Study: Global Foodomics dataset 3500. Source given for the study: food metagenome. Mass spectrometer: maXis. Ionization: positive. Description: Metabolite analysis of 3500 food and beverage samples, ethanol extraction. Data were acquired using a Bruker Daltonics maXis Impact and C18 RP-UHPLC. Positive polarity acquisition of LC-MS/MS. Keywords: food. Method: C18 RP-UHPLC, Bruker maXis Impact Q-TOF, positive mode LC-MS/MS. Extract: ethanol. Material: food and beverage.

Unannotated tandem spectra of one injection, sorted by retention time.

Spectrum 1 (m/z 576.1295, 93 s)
++++ 60-100%: 254.034; 415.082 | +++ 25-60%: 210.044; 228.055; 236.023; 272.045; 397.070 | ++ 5-25%: 327.102; 345.112; 416.084

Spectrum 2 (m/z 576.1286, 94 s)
++++ 60-100%: 254.034; 415.082 | +++ 25-60%: 210.044; 228.054; 236.024; 272.043; 345.111; 397.071 | ++ 5-25%: 327.100; 416.085

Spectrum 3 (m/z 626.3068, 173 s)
++++ 60-100%: 623.032 | +++ 25-60%: 624.033 | ++ 5-25%: 384.272; 541.009; 622.031 | + 0-5%: 365.109; 476.992; 478.992; 512.327; 559.022

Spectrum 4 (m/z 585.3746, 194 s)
++++ 60-100%: 585.373 | +++ 25-60%: 102.092; 202.108; 385.272 | ++ 5-25%: 123.114; 184.170; 284.186; 285.186; 386.272; 402.215

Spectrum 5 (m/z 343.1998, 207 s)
++++ 60-100%: 145.049; 202.107 | +++ 25-60%: 123.117 | ++ 5-25%: 81.068; 102.091; 143.093; 203.110; 228.123; 324.215 | + 0-5%: 146.051

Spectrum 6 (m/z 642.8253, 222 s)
++++ 60-100%: 302.135 | ++ 5-25%: 155.081; 205.083; 303.138 | + 0-5%: 127.088; 241.128; 284.125; 304.139; 511.247; 528.278

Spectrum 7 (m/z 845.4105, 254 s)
++++ 60-100%: 183.149; 415.235; 845.410 | +++ 25-60%: 211.143 | ++ 5-25%: 188.070; 205.097; 268.166; 318.182; 416.238; 743.365

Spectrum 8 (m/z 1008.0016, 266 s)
++++ 60-100%: 1008.003 | +++ 25-60%: 211.144; 415.233 | ++ 5-25%: 183.150; 212.103; 318.180; 325.187; 416.236; 422.241; 535.323

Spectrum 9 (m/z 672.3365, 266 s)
++++ 60-100%: 188.070 | +++ 25-60%: 205.096 | ++ 5-25%: 146.059; 159.091; 183.146; 189.072; 211.142; 212.104; 325.188; 422.241

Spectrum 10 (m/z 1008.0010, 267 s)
++++ 60-100%: 1008.002 | +++ 25-60%: 415.233 | ++ 5-25%: 183.150; 211.144; 212.102; 212.146; 318.185; 325.185; 535.322; 546.280

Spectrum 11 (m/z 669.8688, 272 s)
++++ 60-100%: 622.028 | +++ 25-60%: 355.162 | ++ 5-25%: 86.095; 143.117; 226.117; 244.093; 454.232; 473.278; 540.005; 623.030

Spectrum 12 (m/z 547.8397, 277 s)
++++ 60-100%: 376.216 | +++ 25-60%: 231.170; 313.693; 362.220; 376.721 | ++ 5-25%: 183.149; 240.155; 327.690; 362.719; 433.258

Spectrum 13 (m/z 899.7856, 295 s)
++++ 60-100%: 428.215 | ++ 5-25%: 120.081; 226.117; 323.171; 331.161; 332.165; 395.229; 429.217; 430.217; 526.271

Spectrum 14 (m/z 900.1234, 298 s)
++++ 60-100%: 428.214 | +++ 25-60%: 331.162 | ++ 5-25%: 195.114; 215.138; 226.118; 323.172; 395.233; 429.215; 526.268; 575.281

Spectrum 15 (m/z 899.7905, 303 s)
++++ 60-100%: 428.214 | ++ 5-25%: 226.120; 314.139; 331.159; 395.220; 429.219; 526.270; 798.908; 799.412; 799.918

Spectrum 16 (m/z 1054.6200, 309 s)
++++ 60-100%: 647.339; 1054.618 | +++ 25-60%: 136.076; 227.175; 292.129; 421.172; 441.308; 518.295; 648.344 | ++ 5-25%: 390.238

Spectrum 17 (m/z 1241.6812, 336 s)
++++ 60-100%: 441.307; 730.952; 864.950; 1131.071; 1131.576 | +++ 25-60%: 649.322; 807.908; 864.448; 921.495; 1151.695

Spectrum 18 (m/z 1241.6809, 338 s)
++++ 60-100%: 441.308; 649.320; 730.950; 731.457; 734.373; 807.910; 864.448; 864.953; 1131.574; 1151.700

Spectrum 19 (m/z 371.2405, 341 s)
++++ 60-100%: 371.240 | ++ 5-25%: 329.194 | + 0-5%: 297.492; 307.499

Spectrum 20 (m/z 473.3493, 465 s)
++++ 60-100%: 473.346 | ++ 5-25%: 303.183 | + 0-5%: 217.127; 223.052; 285.174; 322.226; 359.209

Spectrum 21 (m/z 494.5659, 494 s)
++++ 60-100%: 494.566 | +++ 25-60%: 363.173 | ++ 5-25%: 251.045; 307.110; 364.178; 419.235; 441.217 | + 0-5%: 252.051; 308.109; 420.236

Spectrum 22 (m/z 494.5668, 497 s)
++++ 60-100%: 494.566 | ++ 5-25%: 307.110; 363.170 | + 0-5%: 251.043; 364.172; 419.235; 441.214; 478.330; 492.557

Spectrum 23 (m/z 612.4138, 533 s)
++++ 60-100%: 612.413 | ++ 5-25%: 389.253

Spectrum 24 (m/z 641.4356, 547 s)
++++ 60-100%: 641.431 | ++ 5-25%: 175.134; 303.139 | + 0-5%: 389.249

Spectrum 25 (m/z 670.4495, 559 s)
++++ 60-100%: 577.518; 670.451 | +++ 25-60%: 575.503 | ++ 5-25%: 109.100; 155.011; 184.072; 239.239; 313.276; 573.490; 576.502

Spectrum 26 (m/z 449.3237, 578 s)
++++ 60-100%: 449.324 | ++ 5-25%: 339.288

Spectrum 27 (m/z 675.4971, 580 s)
++++ 60-100%: 184.073; 577.518 | +++ 25-60%: 578.523 | ++ 5-25%: 155.009; 239.236; 265.252; 313.275; 575.504; 576.505; 579.525

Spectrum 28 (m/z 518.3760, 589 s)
++++ 60-100%: 361.196 | +++ 25-60%: 270.317; 362.196; 473.304

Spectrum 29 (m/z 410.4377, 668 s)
++++ 60-100%: 410.439 | ++ 5-25%: 186.183; 408.422 | + 0-5%: 186.224; 312.329

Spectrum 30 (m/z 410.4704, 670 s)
++++ 60-100%: 410.471 | + 0-5%: 158.155; 186.225

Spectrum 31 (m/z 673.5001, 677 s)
++++ 60-100%: 673.500 | ++ 5-25%: 184.072; 319.223; 321.240; 355.284; 445.290; 575.503; 577.515; 585.448; 586.451

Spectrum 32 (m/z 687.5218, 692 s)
++++ 60-100%: 687.516 | ++ 5-25%: 287.200; 319.224; 445.299; 599.467; 685.438 | + 0-5%: 95.081; 321.241; 367.283; 600.477

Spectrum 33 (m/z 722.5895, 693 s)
++++ 60-100%: 148.997; 597.488 | +++ 25-60%: 317.208; 409.330; 575.505; 598.494 | ++ 5-25%: 443.273; 576.504; 603.539; 637.487

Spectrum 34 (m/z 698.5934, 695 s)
++++ 60-100%: 575.506 | +++ 25-60%: 576.506; 577.520; 599.501; 611.462 | ++ 5-25%: 289.175; 291.194; 293.208; 317.205; 597.485

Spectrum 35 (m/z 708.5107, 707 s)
++++ 60-100%: 495.266; 551.329; 607.391; 663.453 | +++ 25-60%: 552.331; 608.394; 664.457 | ++ 5-25%: 439.204; 496.269; 665.459

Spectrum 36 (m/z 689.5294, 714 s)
++++ 60-100%: 689.531 | ++ 5-25%: 335.258; 601.478; 686.446; 686.799 | + 0-5%: 95.083; 321.240; 336.259; 602.495; 687.139

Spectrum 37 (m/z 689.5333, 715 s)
++++ 60-100%: 689.533 | ++ 5-25%: 601.481; 686.450 | + 0-5%: 293.213; 335.257; 419.286; 602.483; 686.797; 687.137; 687.458

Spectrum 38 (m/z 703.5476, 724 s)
++++ 60-100%: 703.549 | +++ 25-60%: 701.534 | ++ 5-25%: 321.240; 383.314; 475.338; 587.461 | + 0-5%: 293.209; 319.222; 322.243; 575.507

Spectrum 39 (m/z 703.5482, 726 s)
++++ 60-100%: 703.548 | ++ 5-25%: 293.208; 321.240; 587.466; 701.532 | + 0-5%: 383.315; 447.305; 475.340; 575.504; 588.466

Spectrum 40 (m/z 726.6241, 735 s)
++++ 60-100%: 148.997; 319.226; 321.241; 409.331 | +++ 25-60%: 411.348; 447.308; 597.487; 613.478; 641.512; 723.496

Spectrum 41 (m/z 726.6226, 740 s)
++++ 60-100%: 148.997; 319.225; 321.238; 409.329; 641.513 | +++ 25-60%: 411.347; 447.306; 473.327; 597.483; 723.495

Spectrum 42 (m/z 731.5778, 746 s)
++++ 60-100%: 729.563; 731.578 | ++ 5-25%: 319.221; 321.238; 411.348 | + 0-5%: 409.329; 437.359; 445.292; 449.323; 643.530

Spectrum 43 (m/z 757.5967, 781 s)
++++ 60-100%: 757.596 | ++ 5-25%: 437.361; 641.511 | + 0-5%: 319.222; 321.240; 439.382; 475.337; 501.355; 575.507; 755.585

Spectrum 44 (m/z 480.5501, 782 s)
++++ 60-100%: 480.551

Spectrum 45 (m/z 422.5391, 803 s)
++++ 60-100%: 131.001; 149.012 | +++ 25-60%: 167.020 | ++ 5-25%: 289.939; 377.029; 393.964
